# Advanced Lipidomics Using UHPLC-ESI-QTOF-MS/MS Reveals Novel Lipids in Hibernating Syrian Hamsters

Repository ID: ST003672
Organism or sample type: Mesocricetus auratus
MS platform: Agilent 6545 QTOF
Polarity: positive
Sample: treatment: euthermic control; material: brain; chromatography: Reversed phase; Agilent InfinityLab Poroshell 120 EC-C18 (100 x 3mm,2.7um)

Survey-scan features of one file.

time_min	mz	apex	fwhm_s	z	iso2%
4.47	573.411	9.1e2	4	-	-
4.48	824.525	1.4e3	30	-	-
4.48	104.992	1.4e3	89	-	-
4.48	456.286	9.9e2	268	-	-
4.50	840.538	1.1e3	45	-	-
4.50	860.666	9.3e2	24	1	-
4.50	399.350	8.0e2	11	-	-
4.52	402.358	5.0e3	277	-	-
4.52	764.542	2.7e3	12	1	22
4.52	513.419	1.4e3	149	-	-
4.53	163.968	1.1e3	91	-	-
4.53	463.316	9.8e2	61	1	-
4.53	714.434	7.6e2	4	-	-
4.55	472.409	9.5e2	17	-	-
4.55	816.640	7.9e2	49	1	-
4.55	841.541	6.9e2	45	-	-
4.57	377.329	1.2e3	168	-	-
4.57	400.339	7.8e2	7	-	-
4.58	748.548	3.6e3	10	1	16
4.58	399.325	3.1e3	5	-	-
4.58	858.581	1.4e3	15	1	-
4.58	772.613	8.6e2	49	1	-
4.58	171.155	7.6e2	57	-	-
4.58	842.585	7.2e2	11	-	-
4.60	531.370	2.4e3	5	1	-
4.60	603.452	2.0e3	5	1	-
4.60	553.421	1.3e3	4	-	-
4.60	473.318	1.0e3	4	-	-
4.60	766.555	8.0e2	6	-	-
4.62	746.534	1.2e3	14	1	-
4.62	567.378	8.4e2	4	-	-
4.63	798.527	1.9e3	19	1	-
4.63	842.552	1.1e3	35	1	-
4.63	800.541	8.7e2	17	-	-
4.65	403.361	2.2e3	23	1	-
4.65	816.538	2.1e3	14	1	-
4.65	822.528	1.2e3	7	-	-
4.65	820.524	9.0e2	10	-	-
4.68	629.468	9.3e2	5	-	-
4.70	543.343	3.5e3	20	1	-
4.70	213.009	1.7e3	113	-	-
4.71	170.154	5.0e3	298	-	-
4.71	581.452	4.0e3	6	1	-
4.71	786.526	1.1e3	23	1	-
4.71	523.402	8.6e2	9	-	-
4.73	790.559	4.9e3	11	1	-
4.73	934.639	1.7e3	4	-	-
4.73	975.667	1.7e3	4	1	-
4.73	825.526	7.3e2	29	-	-
4.75	684.561	9.9e2	47	1	-
4.76	838.556	3.2e3	10	1	-
4.76	822.561	2.5e3	20	-	-
4.76	775.567	1.6e3	15	-	-
4.76	441.334	9.2e2	5	-	-
4.76	756.554	7.9e2	10	-	-
4.78	198.993	1.1e3	203	-	-
4.78	885.548	9.8e2	6	1	-
4.78	640.535	9.4e2	52	1	-
4.78	858.583	8.1e2	17	-	-
4.80	153.139	3.4e3	263	-	-
4.80	820.543	1.2e3	8	1	-
4.81	823.565	1.3e3	26	-	-
4.81	596.509	1.1e3	49	-	-
4.81	234.185	9.0e2	169	-	-
4.81	752.486	8.0e2	5	-	-
4.81	901.542	7.5e2	11	-	-
4.83	796.513	1.4e3	61	-	-
4.83	778.501	1.1e3	13	1	-
4.83	1232.094	7.8e2	5	-	-
4.85	772.548	2.6e3	10	1	-
4.85	762.506	1.9e3	10	1	-
4.85	440.421	8.8e2	6	-	-
4.85	501.440	7.9e2	15	-	-
4.85	382.367	7.7e2	4	-	-
4.85	178.132	7.1e2	11	-	-
4.86	814.557	5.7e3	6	1	32
4.86	798.562	4.5e3	19	1	-
4.86	848.578	1.6e3	17	1	-
4.86	864.574	1.3e3	15	1	-
4.86	780.553	1.2e3	4	-	-
4.86	384.339	9.1e2	5	-	-
4.86	1211.088	7.0e2	4	-	-
4.88	419.315	3.5e3	53	-	-
4.88	241.003	1.6e3	198	-	-
4.88	850.522	1.3e3	20	-	-
4.88	834.529	1.3e3	20	1	-
4.88	441.297	8.9e2	48	-	-
4.90	796.547	2.0e3	7	1	-
4.91	822.528	1.1e3	21	1	-
4.91	478.372	1.1e3	49	1	-
4.91	333.334	1.1e3	20	-	-
4.91	846.561	7.2e2	17	-	-
4.93	816.542	1.7e3	5	-	-
4.93	788.523	1.6e3	10	-	-
4.93	488.395	1.2e3	37	-	-
4.93	951.459	8.5e2	6	2	-
4.93	765.554	7.1e2	10	-	-
4.95	824.578	2.9e3	7	1	-
4.95	840.572	2.9e3	7	1	24
4.95	552.482	1.1e3	48	1	-
4.95	738.506	9.7e2	4	-	-
4.95	940.468	9.6e2	7	2	-
4.95	849.508	9.3e2	6	-	-
4.95	962.449	6.9e2	5	2	-
4.96	580.433	7.6e2	5	-	-
4.98	477.368	3.0e3	51	-	-
4.98	1108.029	1.8e3	5	2	-
4.98	396.394	1.8e3	5	-	-
4.98	1097.036	1.6e3	5	2	-
4.98	1130.011	1.3e3	6	2	-
4.98	420.319	1.3e3	51	-	-
4.98	764.534	8.5e2	21	-	-
4.98	165.965	7.3e2	110	-	-
5.00	1086.046	2.4e3	6	2	-
5.00	1119.019	1.5e3	6	2	-
5.00	1140.998	1.0e3	8	2	-
5.01	816.560	1.3e3	9	-	-
5.01	820.513	8.3e2	28	-	-
5.03	802.595	4.9e3	7	1	-
5.03	508.457	1.6e3	44	-	-
5.03	399.350	1.4e3	51	-	-
5.03	114.110	9.5e2	155	-	-
5.05	1087.024	6.0e3	5	2	-
5.05	657.234	5.7e3	7	1	-
5.05	1076.032	4.8e3	6	2	-
5.05	1098.016	4.6e3	6	2	-
5.05	1109.006	3.9e3	5	2	-
5.05	1119.997	3.1e3	5	2	-
5.05	654.577	2.0e3	8	1	-
5.05	850.626	1.7e3	10	1	-
5.05	1494.826	1.3e3	6	1	43
5.05	765.529	1.2e3	6	-	-
5.05	1130.989	1.1e3	5	2	-
5.05	1213.969	1.0e3	5	2	-
5.05	571.397	9.1e2	6	-	-
5.05	1472.846	8.0e2	5	1	-
5.08	638.583	1.5e3	9	1	-
5.10	409.328	6.5e3	4	1	-
5.10	423.345	4.1e3	5	-	-
5.10	425.304	1.6e3	5	-	-
5.10	481.400	1.4e3	6	-	-
5.10	520.482	7.7e2	4	-	-
5.11	385.346	1.8e3	7	1	55
5.11	802.502	7.9e2	13	-	-
5.13	760.550	1.0e3	10	1	-
5.13	400.347	8.8e2	52	-	-
5.15	746.514	1.5e3	7	1	-
5.15	254.139	8.3e2	138	-	-
5.16	110.096	3.1e3	244	-	-
5.16	621.484	1.8e3	5	1	-
5.16	780.517	1.6e3	20	1	-
5.16	464.430	1.4e3	50	1	-
5.16	636.567	1.2e3	6	-	-
5.16	226.134	1.0e3	59	-	-
5.16	492.417	7.7e2	6	-	-
5.18	164.926	1.0e3	44	-	-
5.20	834.629	9.0e2	13	-	-
5.21	818.590	3.6e3	15	1	-
5.23	420.404	9.4e2	46	-	-
5.23	828.516	9.3e2	13	1	-
5.23	521.430	7.5e2	8	-	-
5.23	575.396	7.3e2	4	-	-
5.25	105.029	1.4e3	212	-	-
5.25	529.422	1.0e3	40	-	-
5.26	772.527	1.8e3	13	1	-
5.26	789.525	9.7e2	15	-	-
5.26	461.430	9.6e2	45	-	-
5.26	723.511	7.7e2	12	-	-
5.28	112.112	1.1e3	36	-	-
5.28	419.275	8.8e2	127	-	-
5.30	802.595	4.3e3	11	1	-
5.31	764.522	2.9e3	14	1	-
5.31	178.127	1.1e3	25	-	-
5.33	804.518	1.5e3	19	1	-
5.33	902.494	7.0e2	7	-	-
5.35	880.511	1.4e3	10	1	23
5.35	738.506	9.2e2	12	-	-
5.35	533.431	8.0e2	6	-	-
5.36	748.528	3.7e3	7	1	19
5.36	508.482	7.7e2	4	-	-
5.38	962.480	1.3e3	5	2	-
5.38	298.347	1.2e3	86	-	-
5.38	940.499	7.7e2	5	2	-
5.38	951.491	7.5e2	4	-	-
5.40	973.472	1.1e3	4	2	-
5.40	848.579	1.0e3	11	1	-
5.40	801.581	9.2e2	26	-	-
5.40	798.527	8.4e2	11	-	-
5.40	984.459	7.7e2	8	2	-
5.41	760.549	1.7e3	14	1	24
5.41	178.124	1.1e3	22	-	-
5.41	366.140	8.6e2	6	-	-
5.43	631.482	3.0e3	5	1	-
5.43	919.493	2.6e3	9	2	-
5.43	534.499	2.2e3	6	1	-
5.43	1566.847	1.2e3	5	1	-
5.43	825.581	1.1e3	13	-	-
5.43	767.576	8.6e2	19	1	-
5.43	595.412	7.8e2	5	-	-
5.45	800.576	1.9e3	31	-	-
5.45	1544.867	1.2e3	6	1	52
5.45	597.488	8.4e2	9	-	-
5.45	1004.459	7.1e2	4	-	-
5.46	477.392	8.0e2	8	-	-
5.48	814.559	4.2e3	6	1	19
5.48	762.598	9.4e2	8	-	-
5.48	856.516	7.8e2	13	1	-
5.50	657.499	3.1e3	6	1	24
5.50	866.590	1.5e3	8	1	-
5.50	836.541	9.4e2	7	-	-
5.50	152.107	8.2e2	106	-	-
5.50	621.428	7.4e2	5	-	-
5.51	1057.430	1.6e3	10	2	-
5.51	744.553	1.1e3	8	1	-
5.51	1384.830	8.7e2	5	1	-
5.51	726.545	7.6e2	9	1	-
5.51	949.464	7.4e2	4	-	-
5.53	1181.751	6.7e3	6	1	25
5.53	952.466	6.7e3	7	2	-
5.53	963.457	6.0e3	7	2	-
5.53	1203.733	5.4e3	6	1	26
5.53	974.448	2.2e3	8	2	-
5.53	930.485	1.9e3	11	2	-
5.53	728.600	1.5e3	6	1	-
5.53	274.092	1.3e3	6	-	-
5.53	1046.437	1.1e3	6	2	-
5.53	850.595	1.1e3	11	1	-
5.53	292.103	8.0e2	6	-	-
5.53	1163.739	7.9e2	5	-	-
5.53	921.484	7.6e2	4	1	-
5.53	751.579	7.0e2	24	-	-
5.55	338.255	7.0e2	167	-	-
5.56	214.253	9.8e2	228	-	-
5.58	824.543	1.9e3	9	1	-
5.58	700.571	1.6e3	5	-	-
5.58	140.126	1.3e3	93	-	-
5.58	846.524	8.9e2	9	1	-
5.60	798.563	3.4e3	6	1	-
5.60	509.430	3.2e3	7	1	16
5.60	742.581	8.5e2	6	-	-
5.60	722.554	8.5e2	4	-	-
5.61	748.528	3.0e3	11	-	-
5.61	790.538	2.2e3	11	1	-
5.61	840.573	1.9e3	7	1	-
5.63	505.396	4.6e3	50	1	11
5.63	842.589	3.2e3	5	1	22
5.63	838.558	1.4e3	7	1	-
5.65	826.593	2.6e3	6	1	-
5.65	440.410	2.4e3	7	1	-
5.65	812.542	8.1e2	7	-	-
5.66	447.347	3.6e3	43	1	-
5.66	821.608	1.1e3	14	1	-
5.66	272.258	8.2e2	118	-	-
5.68	807.536	1.4e3	21	-	-
5.68	1494.827	7.1e2	5	1	-
5.70	796.548	2.2e3	6	1	-
5.70	822.526	1.1e3	7	1	-
5.70	800.542	8.7e2	6	1	-
5.71	782.532	3.0e3	14	1	26
5.71	367.335	2.9e3	7	1	-
5.71	534.499	1.7e3	6	1	-
5.71	714.587	8.5e2	25	-	-
5.71	742.538	7.8e2	14	-	-
5.73	824.577	2.4e3	9	1	-
5.75	178.123	1.1e3	7	-	-
5.75	469.328	9.1e2	39	-	-
5.76	766.537	3.6e3	8	1	22
5.76	806.533	2.6e3	21	-	-
5.76	726.587	2.4e3	6	1	20
5.76	485.432	2.0e3	8	1	-
5.76	167.154	1.2e3	217	-	-
5.76	850.512	1.1e3	6	1	-
5.76	427.380	1.1e3	9	-	-
5.76	748.568	1.0e3	7	1	-
5.76	820.548	8.5e2	4	-	-
5.76	1122.046	7.9e2	6	2	-
5.76	1133.034	7.0e2	6	2	-
5.78	804.610	2.4e3	7	1	-
5.78	1100.061	9.3e2	7	2	-
5.78	1111.052	7.6e2	6	2	-
5.80	469.365	1.8e3	6	1	-
5.81	425.339	2.4e3	5	1	-
5.81	764.523	1.7e3	11	1	-
5.81	385.346	1.5e3	7	-	-
5.81	726.544	1.2e3	7	1	-
5.81	822.562	1.2e3	15	-	-
5.81	164.926	9.7e2	95	-	-
5.81	489.404	8.8e2	6	-	-
5.81	319.284	7.0e2	18	-	-
5.83	612.555	1.4e3	29	-	-
5.83	425.367	1.3e3	277	-	-
5.83	744.555	9.9e2	10	1	-
5.85	905.514	3.7e3	5	1	19
5.85	883.532	3.6e3	7	1	15
5.85	927.497	1.9e3	7	1	-
5.85	900.559	1.4e3	6	1	-
5.85	1123.022	9.6e2	6	2	-
5.85	549.489	8.8e2	8	-	-
5.86	1079.056	1.9e3	6	2	-
5.86	842.589	1.5e3	8	-	-
5.86	1101.040	1.4e3	6	2	-
5.86	1112.031	1.2e3	6	2	-
5.86	1134.013	7.1e2	5	2	-
5.88	880.647	1.0e3	12	1	-
5.88	1090.046	1.0e3	7	2	-
5.91	748.528	2.6e3	10	1	-
5.91	608.466	9.0e2	6	-	-
5.93	788.522	9.1e2	16	1	-
5.93	697.525	8.7e2	7	-	-
5.93	698.525	7.1e2	10	-	-
5.95	148.954	1.0e3	185	-	-
5.95	613.559	8.1e2	25	-	-
5.95	780.518	7.6e2	14	1	-
5.98	171.156	1.0e3	110	-	-
6.00	808.547	8.9e2	15	-	-
6.01	678.506	1.3e3	6	1	-
6.01	671.514	7.1e2	5	-	-
6.03	876.559	5.2e3	6	1	-
6.03	1091.443	2.2e3	7	1	27
6.03	985.499	2.1e3	6	1	-
6.03	945.485	1.6e3	6	1	-
6.03	792.556	1.4e3	15	1	-
6.03	917.585	1.1e3	4	-	-
6.03	817.498	8.8e2	6	-	-
6.03	1011.495	8.5e2	7	1	-
6.03	925.479	8.4e2	7	-	-
6.03	1001.491	7.7e2	5	1	-
6.05	623.503	1.9e3	7	-	-
6.05	812.544	1.4e3	5	1	-
6.05	639.494	8.5e2	6	-	-
6.05	988.474	7.5e2	6	-	-
6.05	562.567	7.3e2	27	-	-
6.05	795.518	6.9e2	7	1	-
6.06	566.525	1.4e3	6	1	-
6.06	169.133	7.4e2	48	-	-
6.08	804.516	1.2e3	8	1	-
6.08	694.522	9.0e2	4	-	-
6.11	776.578	6.6e3	13	1	18
6.13	820.605	3.2e3	7	1	17
6.13	804.609	2.8e3	9	1	13
6.13	126.111	1.9e3	249	-	-
6.13	516.426	1.9e3	33	-	-
6.13	662.512	1.4e3	7	1	-
6.13	778.541	8.8e2	9	1	-
6.13	807.536	7.6e2	11	-	-
6.13	130.086	7.0e2	120	-	-
6.15	929.512	5.6e3	8	1	15
6.15	701.559	5.0e3	7	1	14
6.15	557.450	2.4e3	29	1	-
6.15	1011.515	1.1e3	6	1	-
6.15	1117.458	1.1e3	7	1	-
6.15	971.501	8.4e2	7	-	-
6.15	1251.838	7.4e2	6	1	-
6.16	663.453	3.6e3	15	1	-
6.16	902.574	3.4e3	7	1	-
6.16	760.582	2.0e3	6	-	-
6.16	591.464	1.9e3	26	1	-
6.16	564.429	1.8e3	27	-	-
6.16	457.321	1.5e3	10	-	-
6.16	649.518	1.3e3	8	1	-
6.16	437.354	1.2e3	11	-	-
6.16	838.558	9.6e2	9	-	-
6.16	415.274	7.8e2	12	-	-
6.16	132.077	7.8e2	24	-	-
6.16	951.493	7.3e2	6	-	-
6.16	641.545	7.2e2	60	-	-
6.18	605.455	5.6e3	22	1	14
6.18	395.304	3.3e3	9	1	-
6.18	409.321	2.2e3	10	1	-
6.18	704.522	2.0e3	8	1	-
6.18	443.305	1.9e3	13	1	-
6.18	423.336	1.8e3	9	-	-
6.18	936.621	1.8e3	4	1	-
6.18	429.290	1.7e3	10	1	-
6.20	1568.863	6.2e3	7	1	40
6.20	1546.882	5.3e3	7	1	42
6.20	900.892	1.7e3	7	2	-
6.20	1590.845	1.4e3	7	1	48
6.20	889.900	1.3e3	7	2	-
6.20	864.653	1.2e3	7	1	-
6.20	842.588	1.2e3	11	1	-
6.20	900.723	1.1e3	6	-	-
6.20	1181.751	1.1e3	7	1	-
6.20	806.919	9.2e2	6	2	-
6.20	366.140	9.0e2	7	-	-
6.20	566.428	7.8e2	81	-	-
6.20	103.956	7.3e2	76	-	-
6.20	517.429	7.1e2	34	-	-
6.21	809.516	2.9e3	13	-	-
6.21	575.503	2.7e3	10	1	-
6.21	829.571	1.4e3	6	1	-
6.21	906.524	1.0e3	16	-	-
6.21	569.384	9.9e2	22	1	-
6.21	750.542	9.7e2	15	1	-
6.21	157.140	8.2e2	122	-	-
6.21	175.119	7.5e2	34	-	-
6.21	769.500	7.5e2	7	-	-
6.23	884.543	3.6e3	14	-	-
6.23	788.542	2.6e3	5	1	-
6.23	733.568	1.2e3	8	1	-
